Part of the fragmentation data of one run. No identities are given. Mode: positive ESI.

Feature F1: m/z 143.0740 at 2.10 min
- ++++ (> 70 %): 115.0540
- +++ (30–70 %): 91.0550	117.0616	118.0663	143.0729
- ++ (10–30 %): 116.0582
- + (≤ 10 %): 84.9590	113.9695	127.0552	141.0559

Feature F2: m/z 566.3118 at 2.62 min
- ++++ (> 70 %): 169.1342
- +++ (30–70 %): 338.1343	409.2081	437.2038	525.3149
- ++ (10–30 %): 170.1376	197.1275	339.1387	446.2702	526.3164

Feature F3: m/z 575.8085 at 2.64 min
- ++++ (> 70 %): 86.0966
- +++ (30–70 %): 187.1464	215.1398	573.2711
- ++ (10–30 %): 110.0721	116.0725	197.1315	229.1557	251.1517	366.2112

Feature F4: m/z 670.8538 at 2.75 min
- ++++ (> 70 %): 201.1232	300.1911	634.3315
- +++ (30–70 %): 173.1280
- ++ (10–30 %): 217.1340	245.1306	270.1187	301.1935	521.2602	635.3367

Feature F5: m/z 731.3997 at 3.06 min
- ++++ (> 70 %): 187.1434	360.2017
- +++ (30–70 %): 116.0704	523.2571
- ++ (10–30 %): 215.1350	229.1208	229.1524	245.1321	610.3466	718.3455

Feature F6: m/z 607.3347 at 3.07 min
- ++++ (> 70 %): 230.1135
- ++ (10–30 %): 136.0760	185.1659	213.0873	213.1600	231.1157	337.2224	365.2157
- + (≤ 10 %): 86.0978	252.1339

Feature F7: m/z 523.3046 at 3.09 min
- ++++ (> 70 %): 229.1573
- ++ (10–30 %): 110.0724	138.0579	157.0674	223.1432	251.1491	384.1618	441.8209	466.2602	476.2226

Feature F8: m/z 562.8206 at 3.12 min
- ++++ (> 70 %): 245.1132
- +++ (30–70 %): 171.1524	199.1446	342.1869
- ++ (10–30 %): 148.0587	172.1518	197.1293	246.1146	455.2667	555.3424

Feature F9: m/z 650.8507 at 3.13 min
- ++++ (> 70 %): 230.1138
- +++ (30–70 %): 201.1232	300.1929
- ++ (10–30 %): 173.1296	213.0868	231.1154	337.2224	365.2173	594.3266	609.3401

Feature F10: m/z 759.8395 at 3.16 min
- ++++ (> 70 %): 136.0752	188.0707
- +++ (30–70 %): 159.0881	183.1547	187.1071	205.1000	314.1734	380.1429	415.2325	451.1812

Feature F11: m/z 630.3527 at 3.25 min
- ++++ (> 70 %): 229.1548
- ++ (10–30 %): 187.1088	230.1568
- + (≤ 10 %): 159.0890	357.1794	458.1888	459.1874	461.2820	478.2760	608.3301

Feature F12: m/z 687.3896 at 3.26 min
- ++++ (> 70 %): 229.1534
- ++ (10–30 %): 87.0982	183.1448	216.1379	232.1184	492.2751	515.2430	607.3015	616.8026	669.8245

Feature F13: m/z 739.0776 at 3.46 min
- ++++ (> 70 %): 245.1144
- ++ (10–30 %): 230.1181	356.1927	387.7320	409.2491	473.2799	536.8148	583.3282	584.3305	594.3631

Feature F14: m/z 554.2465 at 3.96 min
- ++++ (> 70 %): 554.2446
- ++ (10–30 %): 536.2327
- + (≤ 10 %): 125.0013	179.0249	271.0892	281.1310	355.4287	518.2261	524.2925	537.2620

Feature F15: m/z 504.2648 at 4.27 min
- ++++ (> 70 %): 486.2431
- +++ (30–70 %): 80.9495	107.0866	140.0688	322.8931	458.2487	468.2415	487.2593	488.2630	497.2544

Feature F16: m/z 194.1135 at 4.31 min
- ++++ (> 70 %): 135.0442
- +++ (30–70 %): 107.0488
- ++ (10–30 %): 136.0502
- + (≤ 10 %): 77.0397	83.9424	98.9871	121.0638	125.0624	143.9165	188.9222

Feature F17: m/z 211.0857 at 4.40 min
- ++++ (> 70 %): 211.0879
- ++ (10–30 %): 160.0271	169.0720	193.0777
- + (≤ 10 %): 136.9307	137.0922	162.0280	167.0614	170.0804	170.0943

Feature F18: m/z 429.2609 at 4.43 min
- ++++ (> 70 %): 429.2595
- ++ (10–30 %): 133.0687	270.9296	280.1206	353.6597	371.2609
- + (≤ 10 %): 120.0804	157.0976	202.1105	257.0881

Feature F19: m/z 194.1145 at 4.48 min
- ++++ (> 70 %): 107.0487	135.0444
- ++ (10–30 %): 119.0854	121.9588	139.0889	154.0784	154.9418	170.9199	194.1177
- + (≤ 10 %): 156.0069

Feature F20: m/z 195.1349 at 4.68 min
- ++++ (> 70 %): 135.0442
- +++ (30–70 %): 107.0512
- ++ (10–30 %): 108.0539	136.0479
- + (≤ 10 %): 103.0552	119.0880	126.9701	149.0436	150.1157	188.9286

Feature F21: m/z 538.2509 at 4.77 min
- ++++ (> 70 %): 538.2502
- ++ (10–30 %): 90.9765	178.1276	212.9478	427.1934	502.2377	520.2401
- + (≤ 10 %): 95.0876	213.0460	503.2389

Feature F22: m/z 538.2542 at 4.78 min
- ++++ (> 70 %): 538.2472
- +++ (30–70 %): 520.2367
- ++ (10–30 %): 135.9713	200.9524	211.1485	247.8498	502.2234	503.2315	521.2386
- + (≤ 10 %): 87.0988

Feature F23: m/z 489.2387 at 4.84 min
- ++++ (> 70 %): 465.2516
- +++ (30–70 %): 80.9482	429.2369	431.2797	447.2405	453.2526	454.2643
- ++ (10–30 %): 82.9453	355.2597	466.2559

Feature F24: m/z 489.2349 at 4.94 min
- ++++ (> 70 %): 431.2801
- +++ (30–70 %): 80.9492	453.2602	465.2513
- ++ (10–30 %): 161.1368	213.1650	429.2428	432.2763	447.2400	454.2598

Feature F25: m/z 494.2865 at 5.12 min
- ++++ (> 70 %): 494.2855
- ++ (10–30 %): 462.7063	465.2604
- + (≤ 10 %): 173.0937	207.0324	269.0035	350.1845	396.1716	430.2865	447.2516

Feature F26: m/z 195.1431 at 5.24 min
- ++++ (> 70 %): 135.0443
- +++ (30–70 %): 107.0474
- ++ (10–30 %): 98.9892	134.0571	135.0053	136.0471	136.0883	163.9569
- + (≤ 10 %): 89.0608	105.9620

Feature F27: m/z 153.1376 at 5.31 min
- ++++ (> 70 %): 153.1394
- ++ (10–30 %): 84.9587
- + (≤ 10 %): 96.0827	111.0934	114.0409	125.1037	147.9369

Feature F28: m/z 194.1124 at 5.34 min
- ++++ (> 70 %): 135.0436
- +++ (30–70 %): 107.0512
- ++ (10–30 %): 136.0470	194.1163
- + (≤ 10 %): 79.0543	108.0518	133.0653	178.0413	188.0334	189.9294

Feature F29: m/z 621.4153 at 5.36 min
- ++++ (> 70 %): 540.0116
- +++ (30–70 %): 477.9877
- ++ (10–30 %): 393.9757	415.9738	457.9794	475.9931	478.9976	558.0160	621.4197
- + (≤ 10 %): 331.9476

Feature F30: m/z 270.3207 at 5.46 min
- ++++ (> 70 %): 186.2234
- +++ (30–70 %): 158.1893
- ++ (10–30 %): 102.1285	187.2271
- + (≤ 10 %): 80.9469	85.1025	100.0811	162.9536	184.2057	254.2449

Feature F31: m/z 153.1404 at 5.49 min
- ++++ (> 70 %): 153.1376
- ++ (10–30 %): 79.0568	90.9069	111.0921	125.1108
- + (≤ 10 %): 92.9044

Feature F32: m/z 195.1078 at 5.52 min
- ++++ (> 70 %): 135.0447
- +++ (30–70 %): 95.0498
- ++ (10–30 %): 91.0531	97.9954	98.0607	107.0482	121.0301	136.0472	191.9443
- + (≤ 10 %): 107.0850

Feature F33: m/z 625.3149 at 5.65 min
- ++++ (> 70 %): 622.0291
- ++ (10–30 %): 540.0093	623.0314
- + (≤ 10 %): 269.9361	311.9526	351.9558	475.9911	477.9886	541.0100	558.0187

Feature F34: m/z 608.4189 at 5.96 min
- ++++ (> 70 %): 357.2778
- +++ (30–70 %): 358.2831
- ++ (10–30 %): 431.2499	449.2580	467.2661
- + (≤ 10 %): 339.2694	359.2875	394.2644	450.2556	468.2711

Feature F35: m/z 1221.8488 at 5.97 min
- ++++ (> 70 %): 437.2644	829.5565
- +++ (30–70 %): 830.5580
- ++ (10–30 %): 438.2667	825.5491	831.5607
- + (≤ 10 %): 439.2788	823.5529	824.5396	826.5446

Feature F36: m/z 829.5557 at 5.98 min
- ++++ (> 70 %): 437.2643
- +++ (30–70 %): 437.1954	438.2677
- ++ (10–30 %): 184.0725	829.5587
- + (≤ 10 %): 415.2783	433.2862	438.1977	439.2730	757.5115

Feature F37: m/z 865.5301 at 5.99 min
- ++++ (> 70 %): 473.2398
- +++ (30–70 %): 475.2386
- ++ (10–30 %): 80.9479	437.2657	474.2445
- + (≤ 10 %): 337.2711	438.2615	451.8967	460.2924	476.2434

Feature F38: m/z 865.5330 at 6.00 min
- ++++ (> 70 %): 473.2420
- ++ (10–30 %): 80.9475	437.2618	474.2401	475.2404	476.2363
- + (≤ 10 %): 415.2856	438.2684	478.2910	823.5472

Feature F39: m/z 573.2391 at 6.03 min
- ++++ (> 70 %): 437.2644
- ++ (10–30 %): 183.0649	438.2629	505.2451
- + (≤ 10 %): 294.8849	298.8952	366.1017	432.2566	449.2499	529.4064

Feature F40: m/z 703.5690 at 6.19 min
- ++++ (> 70 %): 184.0747
- ++ (10–30 %): 226.9519
- + (≤ 10 %): 128.9607	236.9214	277.0618	279.9347	294.9341	309.1299	617.4344	644.0056

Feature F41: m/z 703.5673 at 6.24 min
- ++++ (> 70 %): 184.0750
- ++ (10–30 %): 125.0010	186.0790	226.9595
- + (≤ 10 %): 158.9681	165.0128	185.0719	330.8629	339.2364	567.5663

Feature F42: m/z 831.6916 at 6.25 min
- ++++ (> 70 %): 184.0752
- ++ (10–30 %): 185.0766	226.9515
- + (≤ 10 %): 175.0342	320.8692	415.2606	417.1802	420.9101	535.2260	788.5275

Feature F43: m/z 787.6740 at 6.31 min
- ++++ (> 70 %): 184.0733
- ++ (10–30 %): 158.9635	185.0732
- + (≤ 10 %): 186.0790	236.9263	242.9495	446.9037	491.8884	605.5624	693.3517

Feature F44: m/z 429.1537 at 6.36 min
- ++++ (> 70 %): 311.2967
- +++ (30–70 %): 90.9777
- ++ (10–30 %): 156.9516	158.9631	226.9452	252.2727	325.1970	429.1505
- + (≤ 10 %): 97.0987	398.3379

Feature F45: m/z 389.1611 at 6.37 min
- ++++ (> 70 %): 247.0467
- +++ (30–70 %): 91.0548	211.0245	305.0664
- ++ (10–30 %): 229.0338	230.0333	248.0399	248.0800	287.0532	306.0812

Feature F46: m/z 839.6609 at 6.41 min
- ++++ (> 70 %): 184.0745
- +++ (30–70 %): 656.5961	780.5856	839.6695
- ++ (10–30 %): 86.0956	226.9517	580.5454	654.6229	657.6290	781.5958

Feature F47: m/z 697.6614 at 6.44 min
- ++++ (> 70 %): 360.3234
- ++ (10–30 %): 184.0738	226.9503	361.3300
- + (≤ 10 %): 90.9752	158.9658	200.9491	238.8771	365.1418	401.1671

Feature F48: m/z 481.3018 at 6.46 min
- ++++ (> 70 %): 83.0604
- ++ (10–30 %): 399.3102	437.2641
- + (≤ 10 %): 146.9853	281.0323	299.1740	343.1126	353.2935	375.1176	422.2325

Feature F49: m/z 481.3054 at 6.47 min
- ++++ (> 70 %): 83.0602
- ++ (10–30 %): 184.8875	218.0758	421.2302	479.2202
- + (≤ 10 %): 109.0656	149.0199	232.9480	337.2884	399.3124

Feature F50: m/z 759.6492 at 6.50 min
- ++++ (> 70 %): 184.0740
- ++ (10–30 %): 200.9530	226.9524
- + (≤ 10 %): 185.0778	280.9119	342.9015	404.9127	420.8910	421.2287	661.6279

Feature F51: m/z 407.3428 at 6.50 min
- ++++ (> 70 %): 407.3443
- ++ (10–30 %): 184.0714	184.8885	339.1872
- + (≤ 10 %): 213.0107	293.0955	327.2668	387.2428	404.7771	405.2549

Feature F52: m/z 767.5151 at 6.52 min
- ++++ (> 70 %): 767.5156
- +++ (30–70 %): 226.9535
- ++ (10–30 %): 90.9816	104.0840	144.0780	158.9627	184.0707	190.9280	351.1212	367.1136

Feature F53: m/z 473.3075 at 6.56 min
- ++++ (> 70 %): 473.3124
- ++ (10–30 %): 91.0496	369.3623
- + (≤ 10 %): 83.0903	238.9845	287.2010	327.2534	415.3013	456.3736	470.3685

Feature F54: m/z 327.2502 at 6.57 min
- ++++ (> 70 %): 186.2268	327.2523
- +++ (30–70 %): 165.1674	187.2258	269.1367
- ++ (10–30 %): 119.0825	126.0976

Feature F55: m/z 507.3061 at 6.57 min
- ++++ (> 70 %): 507.3030
- ++ (10–30 %): 490.3682	504.3749	505.2862	505.3509
- + (≤ 10 %): 184.8878	222.0561	252.8708	401.2787	437.2557

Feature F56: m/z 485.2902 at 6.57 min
- ++++ (> 70 %): 485.2915
- ++ (10–30 %): 184.8904
- + (≤ 10 %): 129.1080	155.1082	168.1076	175.1372	231.0836	268.2243	311.1366	483.2654

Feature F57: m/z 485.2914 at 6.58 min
- ++++ (> 70 %): 485.2901
- + (≤ 10 %): 90.9786	120.9854	216.9201	287.1537	353.1702	364.2826	409.1937	417.3082	482.8139

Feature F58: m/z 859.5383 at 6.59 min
- ++++ (> 70 %): 859.5401
- ++ (10–30 %): 184.0728
- + (≤ 10 %): 200.9513	204.0892	283.0234	292.3005	293.3051	498.3380	725.5467	796.6031

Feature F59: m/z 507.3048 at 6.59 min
- ++++ (> 70 %): 507.3066
- ++ (10–30 %): 141.1239	185.8931	247.0684	271.1591	303.0494	505.3833	505.4589
- + (≤ 10 %): 375.1843	391.1555

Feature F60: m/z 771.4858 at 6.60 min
- ++++ (> 70 %): 771.4853
- ++ (10–30 %): 184.0730
- + (≤ 10 %): 83.0587	107.9691	194.9932	226.9514	252.8776	317.1191	432.9616	437.1860

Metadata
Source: Prevotella sp. oral taxon 317
MS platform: maXis
Study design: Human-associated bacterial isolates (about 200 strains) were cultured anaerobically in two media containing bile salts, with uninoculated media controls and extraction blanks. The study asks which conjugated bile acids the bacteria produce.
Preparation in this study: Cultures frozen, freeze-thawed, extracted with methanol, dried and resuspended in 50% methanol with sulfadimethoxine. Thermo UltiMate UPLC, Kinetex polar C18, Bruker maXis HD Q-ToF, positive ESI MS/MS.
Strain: Prevotella sp. F0108
Method: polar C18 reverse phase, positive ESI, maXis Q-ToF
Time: 72 h anaerobic incubation
Extract: methanol
Medium: fecal culture medium with bile salts
Material: bacterial culture
Data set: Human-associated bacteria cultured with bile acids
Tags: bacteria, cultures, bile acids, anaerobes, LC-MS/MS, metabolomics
